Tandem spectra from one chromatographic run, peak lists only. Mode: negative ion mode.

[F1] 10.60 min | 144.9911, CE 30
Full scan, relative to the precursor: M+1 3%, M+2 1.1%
62.988:59 80.995:999 94.004:66 115.920:726 118.015:64 133.958:32 144.991:67

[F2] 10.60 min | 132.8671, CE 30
65.997:23 68.995:506 90.009:19 97.930:20 112.985:170 115.920:280 116.919:19 132.867:999

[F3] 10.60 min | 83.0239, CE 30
54.068:20 66.958:208 83.024:999

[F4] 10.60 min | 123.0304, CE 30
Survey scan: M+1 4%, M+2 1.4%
65.997:91 96.019:999

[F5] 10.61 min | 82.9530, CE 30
66.958:60 82.953:999

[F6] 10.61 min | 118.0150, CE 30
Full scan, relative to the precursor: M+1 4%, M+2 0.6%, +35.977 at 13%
66.009:999 100.925:78 118.015:758

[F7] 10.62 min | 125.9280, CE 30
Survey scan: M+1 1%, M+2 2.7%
77.305:12 81.267:12 119.648:14 125.928:999

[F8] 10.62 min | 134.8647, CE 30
99.925:394 134.865:999

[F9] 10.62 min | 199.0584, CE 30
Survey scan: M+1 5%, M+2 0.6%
61.987:999

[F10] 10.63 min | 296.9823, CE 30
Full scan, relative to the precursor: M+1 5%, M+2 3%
57.079:68 68.995:681 112.985:999 116.841:65 165.089:82 165.140:133 183.012:118

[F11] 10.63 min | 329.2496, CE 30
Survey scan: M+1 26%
55.006:148 59.013:144 144.991:999 165.129:254 165.178:174 165.190:180 180.996:204 329.250:751

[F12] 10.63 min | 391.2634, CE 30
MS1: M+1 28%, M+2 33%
68.077:622 83.052:522 105.941:571 115.980:549 165.129:988 221.203:619 316.087:677 329.884:670 341.372:999

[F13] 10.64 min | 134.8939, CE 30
99.925:38 134.894:999

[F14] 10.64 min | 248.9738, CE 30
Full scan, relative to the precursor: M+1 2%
165.127:128 210.909:64 218.194:74 248.974:999

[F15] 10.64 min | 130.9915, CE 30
61.987:999

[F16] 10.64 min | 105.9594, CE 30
53.191:15 64.503:18 65.013:43 69.361:17 80.635:15 85.665:21 95.429:16 105.960:999

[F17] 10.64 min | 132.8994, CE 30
65.997:30 68.995:665 90.009:34 106.040:24 112.985:194 115.920:293 132.899:999

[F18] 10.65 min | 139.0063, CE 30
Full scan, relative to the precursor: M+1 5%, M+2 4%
96.959:999 97.930:179 139.007:319

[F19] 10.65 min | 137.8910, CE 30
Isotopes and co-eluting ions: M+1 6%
50.951:35 58.029:35 77.964:172 80.964:50 96.959:587 108.021:64 137.891:999

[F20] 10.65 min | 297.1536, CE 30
68.995:539 95.932:37 112.985:999 156.963:42 165.122:64 165.170:39 166.992:46 183.012:70 200.875:38 297.154:527

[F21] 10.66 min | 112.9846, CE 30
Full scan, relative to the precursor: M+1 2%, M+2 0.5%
68.995:999 112.985:33

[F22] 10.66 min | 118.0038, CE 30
66.009:999 100.925:53 118.004:175

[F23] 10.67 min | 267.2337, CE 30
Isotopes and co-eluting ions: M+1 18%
57.020:20 70.078:22 88.887:21 119.101:25 165.125:33 165.171:30 267.234:999

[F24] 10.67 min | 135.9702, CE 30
65.013:416 65.997:70 66.008:255 80.964:105 93.020:261 99.925:194 100.925:85 105.959:58 135.970:999

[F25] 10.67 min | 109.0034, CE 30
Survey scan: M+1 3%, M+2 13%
81.992:999 91.916:174 99.925:219 109.004:324

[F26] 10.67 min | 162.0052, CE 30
61.987:72 66.009:165 115.920:999 116.920:82 118.015:214 118.992:41

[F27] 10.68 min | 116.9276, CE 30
66.009:196 90.009:47 99.925:250 100.925:36 116.928:999

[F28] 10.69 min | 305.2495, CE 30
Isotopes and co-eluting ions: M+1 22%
128.957:33 139.007:40 165.122:41 165.146:72 305.250:999

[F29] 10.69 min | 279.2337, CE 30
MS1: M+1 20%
57.064:67 165.141:108 207.004:94 279.234:999

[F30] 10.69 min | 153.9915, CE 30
66.009:52 68.994:49 85.003:574 87.999:999 127.025:886 153.992:860

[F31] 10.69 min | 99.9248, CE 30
60.035:14 80.156:15 91.572:21 96.351:16 99.925:999

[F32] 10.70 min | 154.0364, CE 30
85.003:498 87.999:999 91.983:43 111.037:45 127.025:676

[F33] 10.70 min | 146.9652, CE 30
61.987:999

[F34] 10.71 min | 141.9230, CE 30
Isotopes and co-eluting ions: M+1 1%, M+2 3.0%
99.925:999 100.925:63 109.933:112 141.923:45

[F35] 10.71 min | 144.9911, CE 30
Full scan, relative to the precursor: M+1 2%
62.988:48 65.997:36 66.008:122 80.995:999 90.009:63 115.920:771 116.920:35 118.015:60 132.006:34 144.991:139

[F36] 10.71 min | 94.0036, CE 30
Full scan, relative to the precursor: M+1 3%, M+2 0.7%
59.968:112 66.008:211 79.956:164 91.016:121 94.004:999

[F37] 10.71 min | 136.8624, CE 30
65.013:175 65.997:74 66.008:151 80.964:56 93.020:99 99.925:225 109.999:58 136.862:999

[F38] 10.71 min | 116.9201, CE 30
66.009:488 90.009:128 99.925:999 100.925:133

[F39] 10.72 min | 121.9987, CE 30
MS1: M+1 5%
60.015:100 61.987:255 79.044:99 96.019:999

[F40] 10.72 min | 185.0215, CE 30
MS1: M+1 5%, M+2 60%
61.987:34 90.009:999 158.046:74 165.147:76 185.022:320

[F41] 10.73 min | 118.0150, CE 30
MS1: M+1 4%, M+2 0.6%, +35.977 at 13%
66.009:999 100.925:46 118.015:755

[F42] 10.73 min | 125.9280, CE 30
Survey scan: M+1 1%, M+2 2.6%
84.066:10 96.959:13 125.928:999

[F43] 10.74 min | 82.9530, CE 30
57.001:5 66.958:59 77.907:6 82.953:999

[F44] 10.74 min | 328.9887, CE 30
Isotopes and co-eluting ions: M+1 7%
62.060:132 97.044:148 144.991:999 165.146:275 165.199:201 165.928:143 292.861:177 312.754:207

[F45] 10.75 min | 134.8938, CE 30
99.925:25 134.894:999

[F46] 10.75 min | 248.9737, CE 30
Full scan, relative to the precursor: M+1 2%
60.995:38 68.895:37 149.095:48 165.115:59 165.142:112 165.194:51 207.257:49 208.256:48 248.974:999

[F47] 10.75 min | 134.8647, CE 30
99.925:391 134.865:999

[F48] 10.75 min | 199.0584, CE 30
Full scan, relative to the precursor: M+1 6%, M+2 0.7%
61.987:999

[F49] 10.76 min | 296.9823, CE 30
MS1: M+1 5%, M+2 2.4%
68.995:546 86.046:45 112.985:999 148.030:45 165.142:74 183.012:68 288.208:48

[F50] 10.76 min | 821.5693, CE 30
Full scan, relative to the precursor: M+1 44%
61.987:999 165.149:44 204.187:31 281.249:36 285.972:34 481.692:37 503.596:37 660.588:48 788.045:57

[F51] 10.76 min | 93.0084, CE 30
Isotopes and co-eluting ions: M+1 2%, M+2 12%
65.013:400 65.997:999 66.009:209 93.008:834

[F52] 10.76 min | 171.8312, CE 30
59.959:57 134.864:980 136.862:999 145.016:73 145.027:70 165.119:89 165.136:86 165.150:133 165.196:131 171.831:163

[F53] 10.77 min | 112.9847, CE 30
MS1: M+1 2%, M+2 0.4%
68.995:999

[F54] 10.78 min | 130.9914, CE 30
61.987:999

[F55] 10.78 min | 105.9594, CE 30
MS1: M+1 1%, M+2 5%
65.013:18 101.902:15 105.960:999

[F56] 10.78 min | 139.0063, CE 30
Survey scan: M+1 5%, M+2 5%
96.959:999 97.930:190 139.006:298

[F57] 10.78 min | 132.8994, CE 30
59.927:18 68.995:487 90.009:103 106.040:29 112.985:178 115.920:457 132.900:999

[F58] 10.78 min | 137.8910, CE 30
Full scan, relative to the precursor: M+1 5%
65.997:45 77.964:57 80.964:45 95.975:43 96.959:682 108.021:64 137.891:999

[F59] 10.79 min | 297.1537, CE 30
60.910:28 68.995:424 112.985:849 165.144:61 183.012:293 297.154:999

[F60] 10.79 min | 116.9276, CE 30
66.009:180 90.009:36 99.925:220 100.925:24 116.928:999

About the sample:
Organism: Homo sapiens
Acquired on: Thermo Q Exactive Orbitrap
Method: negative mode, reversed phase
Strain: 5637 bladder cancer cell line
Treatment: normoxia (control)
Material: cultured cells
Time: 24 h
Sample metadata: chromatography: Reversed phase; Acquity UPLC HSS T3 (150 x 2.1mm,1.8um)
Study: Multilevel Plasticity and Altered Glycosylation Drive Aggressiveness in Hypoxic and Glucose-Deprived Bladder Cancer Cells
